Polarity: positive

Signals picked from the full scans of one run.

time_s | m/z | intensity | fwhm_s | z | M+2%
954 | 664.683 | 3.7e1 | 27 | - | -
954 | 551.545 | 2.9e1 | 3 | - | -
954 | 658.633 | 2.6e1 | 3 | - | -
954 | 559.524 | 1.3e1 | 3 | - | -
954 | 224.995 | 9.1e0 | 3 | - | -
954 | 737.765 | 7.3e0 | 5 | - | -
955 | 548.529 | 3.9e1 | 4 | - | -
955 | 109.523 | 9.1e0 | 4 | - | -
955 | 752.689 | 8.1e0 | 5 | - | -
955 | 140.964 | 7.5e0 | 3 | - | -
955 | 619.607 | 3.6e1 | 7 | - | -
955 | 689.667 | 2.1e1 | 5 | - | -
955 | 384.347 | 1.5e1 | 5 | - | -
955 | 136.027 | 1.2e1 | 4 | - | -
955 | 157.088 | 1.1e1 | 3 | - | -
955 | 711.669 | 9.1e0 | 8 | - | -
955 | 669.608 | 8.1e0 | 4 | - | -
955 | 385.263 | 6.0e0 | 4 | - | -
956 | 676.692 | 2.9e1 | 5 | - | -
956 | 102.136 | 2.5e1 | 4 | - | -
956 | 611.638 | 2.4e1 | 8 | - | -
956 | 649.646 | 2.2e1 | 3 | - | -
956 | 413.283 | 2.2e1 | 3 | - | -
956 | 495.486 | 1.2e1 | 4 | - | -
956 | 639.175 | 8.1e0 | 4 | - | -
956 | 563.544 | 3.1e1 | 6 | - | -
956 | 103.962 | 2.4e1 | 13 | - | -
956 | 615.584 | 1.6e1 | 6 | - | -
956 | 533.492 | 1.3e1 | 4 | - | -
956 | 115.967 | 1.2e1 | 3 | - | -
957 | 536.537 | 3.8e1 | 5 | - | -
957 | 927.240 | 2.1e1 | 4 | - | -
957 | 494.484 | 2.0e1 | 3 | - | -
957 | 559.508 | 1.6e1 | 3 | - | -
957 | 619.464 | 1.3e1 | 5 | - | -
957 | 541.565 | 1.8e1 | 5 | - | -
958 | 534.517 | 3.7e1 | 16 | - | -
958 | 456.473 | 1.3e1 | 5 | - | -
958 | 157.092 | 1.1e1 | 7 | - | -
958 | 476.454 | 5.1e0 | 3 | - | -
958 | 102.132 | 2.5e1 | 3 | - | -
958 | 631.609 | 2.5e1 | 5 | - | -
958 | 682.652 | 2.4e1 | 3 | - | -
958 | 572.522 | 2.2e1 | 11 | - | -
958 | 597.626 | 2.1e1 | 5 | - | -
958 | 521.509 | 1.6e1 | 5 | - | -
959 | 141.967 | 4.2e1 | 3 | - | -
959 | 581.592 | 3.3e1 | 5 | - | -
959 | 113.020 | 2.8e1 | 12 | - | -
959 | 688.678 | 2.5e1 | 10 | - | -
959 | 506.486 | 1.7e1 | 5 | - | -
959 | 708.622 | 8.1e0 | 6 | - | -
959 | 753.700 | 8.1e0 | 4 | - | -
959 | 673.660 | 1.7e1 | 9 | - | -
959 | 500.518 | 1.2e1 | 7 | - | -
960 | 223.996 | 2.9e1 | 7 | - | -
960 | 496.497 | 2.6e1 | 7 | - | -
960 | 703.701 | 1.6e1 | 6 | - | -
960 | 744.724 | 1.2e1 | 4 | - | -
960 | 655.600 | 9.4e0 | 3 | - | -
960 | 548.521 | 3.5e1 | 6 | - | -
960 | 656.631 | 2.2e1 | 18 | - | -
960 | 399.313 | 1.4e1 | 3 | - | -
960 | 171.155 | 1.4e1 | 10 | - | -
960 | 697.674 | 1.0e1 | 4 | - | -
961 | 413.275 | 2.1e1 | 4 | - | -
961 | 509.482 | 1.8e1 | 5 | - | -
961 | 145.957 | 1.7e1 | 6 | - | -
961 | 458.489 | 9.1e0 | 5 | - | -
961 | 621.631 | 3.4e1 | 4 | - | -
961 | 512.524 | 3.2e1 | 3 | - | -
961 | 508.497 | 2.5e1 | 5 | - | -
961 | 397.308 | 9.1e0 | 8 | - | -
961 | 760.751 | 6.2e0 | 4 | - | -
962 | 650.659 | 4.3e1 | 8 | - | -
962 | 141.000 | 3.6e1 | 4 | - | -
962 | 140.965 | 1.4e1 | 4 | - | -
962 | 105.965 | 1.1e1 | 7 | - | -
963 | 146.985 | 4.1e1 | 8 | - | -
963 | 510.501 | 3.7e1 | 8 | - | -
963 | 623.642 | 3.0e1 | 5 | - | -
963 | 555.447 | 8.4e0 | 2 | - | -
963 | 624.652 | 4.3e1 | 4 | - | -
963 | 574.545 | 4.1e1 | 7 | - | -
963 | 560.528 | 2.7e1 | 5 | - | -
963 | 631.616 | 2.7e1 | 3 | - | -
964 | 243.896 | 4.3e1 | 12 | - | -
964 | 182.197 | 2.3e1 | 16 | - | -
964 | 570.602 | 2.1e1 | 6 | - | -
964 | 149.026 | 1.0e1 | 6 | - | -
964 | 596.612 | 4.3e1 | 13 | - | -
964 | 614.565 | 3.3e1 | 8 | - | -
964 | 570.491 | 2.4e1 | 4 | - | -
965 | 339.349 | 1.8e1 | 6 | - | -
965 | 642.598 | 2.7e1 | 3 | - | -
965 | 551.544 | 2.6e1 | 9 | - | -
965 | 613.574 | 1.9e1 | 2 | - | -
965 | 665.680 | 1.8e1 | 9 | - | -
965 | 657.618 | 1.4e1 | 5 | - | -
966 | 616.595 | 4.3e1 | 4 | - | -
966 | 591.578 | 4.2e1 | 13 | - | -
966 | 581.589 | 3.8e1 | 9 | - | -
966 | 520.499 | 2.7e1 | 7 | - | -
966 | 927.255 | 2.0e1 | 4 | - | -
966 | 519.488 | 1.5e1 | 4 | - | -
966 | 142.992 | 1.5e1 | 4 | - | -
966 | 124.092 | 1.0e1 | 5 | - | -
966 | 669.705 | 6.1e0 | 6 | - | -
966 | 550.542 | 4.3e1 | 7 | - | -
966 | 588.559 | 4.2e1 | 5 | - | -
966 | 631.602 | 2.5e1 | 5 | - | -
966 | 628.583 | 2.4e1 | 5 | - | -
966 | 639.663 | 2.3e1 | 7 | - | -
966 | 101.510 | 1.2e1 | 7 | - | -
967 | 668.668 | 1.5e1 | 6 | - | -
967 | 183.967 | 8.3e0 | 11 | - | -
967 | 717.188 | 5.1e0 | 4 | - | -
967 | 662.651 | 3.5e1 | 6 | - | -
967 | 593.602 | 3.0e1 | 5 | - | -
967 | 603.571 | 2.6e1 | 8 | - | -
967 | 453.774 | 7.3e0 | 4 | - | -
968 | 607.608 | 3.2e1 | 3 | - | -
968 | 310.323 | 2.8e1 | 5 | - | -
968 | 559.522 | 1.3e1 | 6 | - | -
968 | 392.322 | 7.1e0 | 3 | - | -
968 | 574.538 | 3.2e1 | 4 | - | -
968 | 635.626 | 2.4e1 | 6 | - | -
969 | 610.645 | 3.5e1 | 5 | - | -
969 | 111.526 | 3.1e1 | 9 | - | -
969 | 577.555 | 2.5e1 | 5 | - | -
969 | 544.509 | 1.9e1 | 6 | - | -
969 | 506.481 | 1.9e1 | 4 | - | -
969 | 558.507 | 1.9e1 | 5 | - | -
969 | 712.699 | 1.5e1 | 5 | - | -
969 | 407.341 | 7.1e0 | 3 | - | -
969 | 638.666 | 4.2e1 | 10 | - | -
969 | 632.614 | 3.8e1 | 4 | - | -
969 | 610.636 | 3.8e1 | 22 | - | -
969 | 674.655 | 3.7e1 | 3 | - | -
969 | 645.635 | 2.0e1 | 5 | - | -
969 | 601.564 | 2.0e1 | 4 | - | -
969 | 693.691 | 1.4e1 | 4 | - | -
969 | 481.451 | 9.8e0 | 4 | - | -
970 | 602.569 | 3.8e1 | 5 | - | -
970 | 637.648 | 3.7e1 | 8 | - | -
970 | 624.646 | 3.7e1 | 7 | - | -
970 | 141.963 | 3.0e1 | 4 | - | -
970 | 551.540 | 2.9e1 | 9 | - | -
970 | 546.511 | 2.6e1 | 11 | - | -
970 | 482.472 | 2.4e1 | 6 | - | -
970 | 754.750 | 9.8e0 | 5 | - | -
970 | 565.562 | 4.1e1 | 8 | - | -
970 | 700.666 | 2.0e1 | 3 | - | -
970 | 113.022 | 1.9e1 | 4 | - | -
970 | 547.507 | 1.8e1 | 8 | - | -
970 | 499.523 | 1.0e1 | 6 | - | -
970 | 486.518 | 9.1e0 | 4 | - | -
970 | 732.668 | 8.1e0 | 4 | - | -
971 | 145.967 | 2.1e1 | 4 | - | -
971 | 245.898 | 1.9e1 | 5 | - | -
971 | 149.029 | 1.5e1 | 9 | - | -
971 | 241.895 | 1.1e1 | 4 | - | -
971 | 650.672 | 4.0e1 | 4 | - | -
971 | 579.573 | 3.7e1 | 14 | - | -
971 | 563.545 | 3.0e1 | 9 | - | -
971 | 102.132 | 3.0e1 | 10 | - | -
971 | 140.999 | 2.9e1 | 9 | - | -
971 | 506.488 | 1.7e1 | 3 | - | -
971 | 105.964 | 1.4e1 | 7 | - | -
971 | 671.629 | 1.3e1 | 3 | - | -
971 | 744.737 | 1.2e1 | 4 | - | -
971 | 453.796 | 1.1e1 | 5 | - | -
971 | 147.936 | 9.1e0 | 4 | - | -
971 | 813.242 | 7.1e0 | 2 | - | -
972 | 588.568 | 3.7e1 | 6 | - | -
972 | 510.505 | 3.6e1 | 3 | - | -
972 | 556.574 | 2.7e1 | 4 | - | -
972 | 687.664 | 1.9e1 | 5 | - | -
972 | 110.024 | 1.3e1 | 11 | - | -
972 | 540.552 | 4.0e1 | 6 | - | -
972 | 443.338 | 1.4e1 | 3 | - | -
972 | 758.761 | 7.1e0 | 3 | - | -
973 | 146.984 | 3.3e1 | 5 | - | -
973 | 654.633 | 2.3e1 | 4 | - | -
973 | 140.970 | 1.0e1 | 3 | - | -
973 | 149.950 | 6.1e0 | 5 | - | -
973 | 137.970 | 6.1e0 | 6 | - | -
973 | 146.988 | 4.3e1 | 12 | - | -
973 | 536.537 | 3.6e1 | 4 | - | -
973 | 612.653 | 2.1e1 | 8 | - | -
974 | 413.286 | 2.2e1 | 8 | - | -
974 | 634.636 | 4.4e1 | 16 | - | -
974 | 666.685 | 3.8e1 | 5 | - | -
974 | 605.599 | 3.2e1 | 6 | - | -
974 | 103.963 | 2.9e1 | 28 | - | -
974 | 560.535 | 2.7e1 | 9 | - | -
974 | 145.960 | 1.5e1 | 4 | - | -
974 | 611.536 | 1.1e1 | 3 | - | -
974 | 137.970 | 6.1e0 | 6 | - | -
975 | 534.514 | 2.8e1 | 8 | - | -
975 | 692.705 | 2.7e1 | 5 | - | -
975 | 507.475 | 1.8e1 | 5 | - | -
975 | 112.524 | 1.7e1 | 12 | - | -
975 | 676.675 | 3.5e1 | 4 | - | -
975 | 574.544 | 3.1e1 | 5 | - | -
975 | 600.554 | 2.0e1 | 3 | - | -
975 | 720.712 | 1.8e1 | 5 | - | -
976 | 550.554 | 4.3e1 | 5 | - | -
976 | 664.675 | 3.8e1 | 4 | - | -
976 | 633.625 | 3.0e1 | 3 | - | -
976 | 677.692 | 1.5e1 | 4 | - | -
976 | 284.924 | 1.4e1 | 2 | - | -
976 | 530.500 | 1.1e1 | 5 | - | -
976 | 138.990 | 5.1e0 | 3 | - | -
976 | 562.537 | 3.6e1 | 5 | - | -
976 | 664.692 | 3.3e1 | 5 | - | -
976 | 631.608 | 2.8e1 | 6 | - | -
976 | 243.894 | 2.8e1 | 11 | - | -
976 | 555.587 | 2.4e1 | 3 | - | -
976 | 625.668 | 1.9e1 | 4 | - | -
976 | 509.499 | 1.5e1 | 5 | - | -
976 | 658.499 | 1.3e1 | 4 | - | -
977 | 644.621 | 3.8e1 | 10 | - | -
977 | 645.614 | 2.4e1 | 4 | - | -
977 | 572.524 | 2.3e1 | 8 | - | -
977 | 157.093 | 1.2e1 | 3 | - | -
977 | 518.477 | 1.1e1 | 4 | - | -
977 | 493.456 | 1.0e1 | 6 | - | -
977 | 602.583 | 3.5e1 | 9 | - | -
977 | 690.699 | 2.8e1 | 10 | - | -
977 | 520.488 | 1.8e1 | 5 | - | -
977 | 484.517 | 1.6e1 | 4 | - | -
977 | 480.473 | 1.5e1 | 4 | - | -
977 | 928.276 | 1.4e1 | 6 | - | -
978 | 596.611 | 4.3e1 | 5 | - | -
978 | 522.508 | 2.6e1 | 5 | - | -
978 | 182.202 | 2.0e1 | 5 | - | -
978 | 680.707 | 1.9e1 | 4 | - | -
978 | 641.580 | 1.4e1 | 6 | - | -
978 | 533.505 | 1.1e1 | 5 | - | -
978 | 229.149 | 1.1e1 | 6 | - | -
978 | 112.111 | 6.3e0 | 6 | - | -
978 | 392.308 | 6.2e0 | 8 | - | -
978 | 184.993 | 3.6e1 | 16 | - | -
978 | 621.634 | 3.2e1 | 3 | - | -
978 | 565.564 | 3.2e1 | 4 | - | -
978 | 579.576 | 3.2e1 | 2 | - | -
978 | 494.488 | 2.5e1 | 2 | - | -
978 | 546.505 | 2.4e1 | 6 | - | -
978 | 111.527 | 2.1e1 | 9 | - | -
978 | 557.493 | 1.2e1 | 3 | - | -
978 | 687.677 | 1.2e1 | 4 | - | -
978 | 310.314 | 1.1e1 | 4 | - | -
979 | 548.527 | 3.9e1 | 3 | - | -
979 | 704.710 | 3.0e1 | 4 | - | -
979 | 102.091 | 1.3e1 | 13 | - | -
979 | 672.657 | 2.6e1 | 6 | - | -
979 | 609.617 | 2.5e1 | 5 | - | -
979 | 413.274 | 2.0e1 | 7 | - | -
979 | 569.607 | 1.8e1 | 9 | - | -
979 | 514.535 | 1.7e1 | 5 | - | -
979 | 250.189 | 1.5e1 | 5 | - | -
979 | 544.479 | 1.2e1 | 4 | - | -
980 | 607.611 | 3.3e1 | 21 | - | -
980 | 532.487 | 1.9e1 | 4 | - | -
980 | 518.487 | 1.4e1 | 5 | - | -
980 | 571.474 | 1.1e1 | 3 | - | -
980 | 636.647 | 4.1e1 | 10 | - | -
980 | 593.585 | 3.9e1 | 6 | - | -
980 | 581.587 | 3.2e1 | 8 | - | -
980 | 602.572 | 3.0e1 | 3 | - | -
980 | 273.176 | 2.5e1 | 4 | - | -
980 | 683.652 | 1.7e1 | 4 | - | -
980 | 597.629 | 1.7e1 | 5 | - | -
980 | 141.998 | 1.5e1 | 5 | - | -
980 | 486.508 | 8.1e0 | 4 | - | -
980 | 663.455 | 8.1e0 | 3 | - | -
980 | 282.227 | 7.1e0 | 4 | - | -
981 | 551.542 | 3.3e1 | 5 | - | -
981 | 623.655 | 2.5e1 | 4 | - | -
981 | 659.631 | 1.9e1 | 3 | - | -
981 | 535.510 | 1.9e1 | 3 | - | -
981 | 141.004 | 1.9e1 | 6 | - | -
981 | 696.685 | 1.8e1 | 3 | - | -
981 | 470.469 | 1.3e1 | 4 | - | -
981 | 142.999 | 9.1e0 | 6 | - | -
981 | 468.479 | 6.1e0 | 5 | - | -
982 | 658.629 | 2.6e1 | 4 | - | -
982 | 555.571 | 2.2e1 | 9 | - | -
982 | 657.632 | 1.2e1 | 5 | - | -
982 | 552.559 | 4.3e1 | 2 | - | -
982 | 642.605 | 2.1e1 | 6 | - | -
982 | 570.487 | 1.7e1 | 7 | - | -
982 | 129.995 | 1.0e1 | 8 | - | -
983 | 637.638 | 2.1e1 | 4 | - | -
983 | 645.637 | 1.9e1 | 13 | - | -
983 | 171.151 | 1.4e1 | 5 | - | -
983 | 558.509 | 1.4e1 | 3 | - | -
983 | 250.194 | 1.4e1 | 3 | - | -
983 | 691.602 | 1.0e1 | 6 | - | -
983 | 619.607 | 3.6e1 | 8 | - | -
983 | 562.536 | 3.3e1 | 3 | - | -
983 | 522.508 | 2.8e1 | 7 | - | -
983 | 510.519 | 2.5e1 | 5 | - | -
983 | 406.333 | 1.8e1 | 7 | - | -
983 | 544.492 | 1.7e1 | 4 | - | -
983 | 105.961 | 1.1e1 | 5 | - | -
983 | 282.274 | 9.1e0 | 4 | - | -
984 | 146.985 | 4.1e1 | 7 | - | -
984 | 633.615 | 3.0e1 | 4 | - | -
984 | 702.692 | 2.7e1 | 13 | - | -
984 | 508.499 | 2.2e1 | 5 | - | -
985 | 630.612 | 3.4e1 | 6 | - | -
985 | 526.553 | 2.8e1 | 6 | - | -
985 | 642.596 | 2.3e1 | 4 | - | -
985 | 625.216 | 1.7e1 | 5 | - | -
985 | 670.595 | 1.6e1 | 4 | - | -
985 | 585.515 | 1.5e1 | 5 | - | -
985 | 648.647 | 4.3e1 | 7 | - | -
985 | 273.182 | 3.7e1 | 6 | - | -
985 | 647.639 | 3.0e1 | 7 | - | -
985 | 103.963 | 2.9e1 | 28 | - | -
985 | 614.581 | 2.5e1 | 7 | - | -
985 | 690.674 | 2.2e1 | 5 | - | -
985 | 521.507 | 1.8e1 | 4 | - | -
985 | 677.697 | 1.3e1 | 5 | - | -
985 | 556.610 | 1.2e1 | 6 | - | -
985 | 105.955 | 8.1e0 | 6 | - | -
985 | 794.576 | 5.1e0 | 3 | - | -
986 | 548.535 | 3.8e1 | 4 | - | -
986 | 143.970 | 3.5e1 | 10 | - | -
986 | 644.620 | 2.7e1 | 9 | - | -
986 | 561.525 | 2.6e1 | 4 | - | -
986 | 468.463 | 1.5e1 | 3 | - | -
986 | 732.758 | 1.2e1 | 4 | - | -
986 | 624.653 | 3.4e1 | 4 | - | -
986 | 658.638 | 3.2e1 | 7 | - | -
986 | 577.565 | 2.7e1 | 5 | - | -
986 | 638.228 | 2.3e1 | 5 | - | -
986 | 684.660 | 1.5e1 | 5 | - | -
986 | 523.518 | 1.5e1 | 5 | - | -
986 | 543.469 | 1.1e1 | 5 | - | -
986 | 186.987 | 1.1e1 | 5 | - | -
986 | 145.997 | 7.1e0 | 5 | - | -
987 | 550.545 | 3.4e1 | 7 | - | -
987 | 675.669 | 1.7e1 | 9 | - | -
987 | 112.114 | 8.2e0 | 6 | - | -
987 | 662.664 | 3.7e1 | 17 | - | -
987 | 928.279 | 7.1e0 | 4 | - | -
988 | 510.506 | 2.4e1 | 7 | - | -
988 | 575.545 | 2.4e1 | 6 | - | -
988 | 689.682 | 1.4e1 | 6 | - | -
988 | 616.601 | 3.1e1 | 4 | - | -
988 | 649.638 | 3.1e1 | 6 | - | -
988 | 710.665 | 1.9e1 | 5 | - | -
988 | 186.993 | 1.1e1 | 5 | - | -
988 | 199.189 | 5.1e0 | 5 | - | -
989 | 634.643 | 4.3e1 | 6 | - | -
989 | 633.628 | 2.1e1 | 4 | - | -
989 | 483.470 | 1.4e1 | 6 | - | -
989 | 149.941 | 1.1e1 | 2 | - | -
989 | 229.136 | 1.0e1 | 4 | - | -
989 | 157.085 | 9.1e0 | 7 | - | -
989 | 602.577 | 3.4e1 | 14 | - | -
989 | 579.568 | 3.3e1 | 6 | - | -
989 | 674.672 | 2.8e1 | 9 | - | -
989 | 563.549 | 2.7e1 | 7 | - | -
989 | 718.726 | 1.5e1 | 4 | - | -
989 | 493.444 | 1.1e1 | 7 | - | -
990 | 536.536 | 3.7e1 | 5 | - | -
990 | 621.630 | 3.1e1 | 9 | - | -
990 | 650.656 | 4.4e1 | 4 | - | -
990 | 590.582 | 3.7e1 | 3 | - | -
990 | 659.636 | 1.7e1 | 7 | - | -
991 | 596.619 | 4.1e1 | 15 | - | -
991 | 540.559 | 3.3e1 | 16 | - | -
991 | 526.542 | 2.6e1 | 7 | - | -
991 | 667.708 | 1.4e1 | 3 | - | -
991 | 584.645 | 1.2e1 | 4 | - | -
991 | 648.649 | 3.5e1 | 12 | - | -
991 | 624.661 | 3.2e1 | 6 | - | -
991 | 136.023 | 1.3e1 | 9 | - | -
992 | 591.582 | 3.2e1 | 5 | - | -
992 | 652.673 | 2.9e1 | 4 | - | -
992 | 391.295 | 2.8e1 | 4 | - | -
992 | 581.597 | 2.6e1 | 3 | - | -
992 | 642.602 | 2.4e1 | 3 | - | -
992 | 661.503 | 6.1e0 | 5 | - | -
992 | 186.148 | 5.1e0 | 4 | - | -
992 | 324.340 | 1.9e1 | 4 | - | -
992 | 546.518 | 1.8e1 | 3 | - | -
993 | 632.625 | 3.6e1 | 4 | - | -
993 | 644.632 | 3.0e1 | 4 | - | -
993 | 701.672 | 1.4e1 | 5 | - | -
993 | 355.291 | 1.2e1 | 7 | - | -
993 | 702.585 | 1.2e1 | 5 | - | -
993 | 719.743 | 1.0e1 | 6 | - | -
993 | 472.493 | 9.1e0 | 9 | - | -
993 | 578.588 | 3.9e1 | 4 | - | -
993 | 551.545 | 2.4e1 | 9 | - | -
